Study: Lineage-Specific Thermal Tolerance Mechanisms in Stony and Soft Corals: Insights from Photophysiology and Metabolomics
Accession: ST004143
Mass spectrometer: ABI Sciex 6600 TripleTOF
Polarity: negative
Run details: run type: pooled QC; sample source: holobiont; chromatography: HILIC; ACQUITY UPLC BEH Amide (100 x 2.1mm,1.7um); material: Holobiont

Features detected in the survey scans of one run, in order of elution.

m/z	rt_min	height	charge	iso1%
174.993	2.58	1.6e6	-	-
268.083	2.58	1.5e6	-	-
155.083	2.58	9.0e5	-	-
187.051	2.58	7.8e5	-	-
96.057	2.58	6.2e5	-	-
254.071	2.60	1.2e7	-	-
481.258	2.60	1.1e7	1	27
194.050	2.60	6.5e6	-	-
509.458	2.60	5.5e6	1	34
96.960	2.60	5.4e6	-	-
330.083	2.60	4.6e6	-	-
495.442	2.60	3.3e6	1	39
128.072	2.60	2.7e6	-	-
182.050	2.60	2.2e6	-	-
983.575	2.60	1.8e6	1	51
224.093	2.60	9.3e5	-	-
222.041	2.60	8.8e5	-	-
479.411	2.60	8.6e5	-	-
225.077	2.60	8.3e5	-	-
531.169	2.60	8.1e5	-	-
535.305	2.61	5.7e6	-	-
695.442	2.61	2.2e6	-	-
467.411	2.61	1.1e6	-	-
828.576	2.61	9.2e5	-	-
183.042	2.61	8.3e5	-	-
230.026	2.62	8.5e6	-	-
583.316	2.62	2.1e6	-	-
93.029	2.62	1.8e6	-	-
1015.564	2.62	1.7e6	1	61
194.956	2.62	1.7e6	-	-
218.026	2.62	1.5e6	-	-
110.168	2.62	9.9e5	-	-
1019.549	2.63	8.9e6	1	58
192.959	2.63	5.3e6	-	-
457.114	2.63	3.4e6	-	-
481.427	2.63	2.9e6	1	36
232.023	2.63	2.6e6	-	-
507.321	2.63	2.4e6	-	-
480.163	2.63	9.3e5	-	-
149.036	2.63	8.6e5	-	-
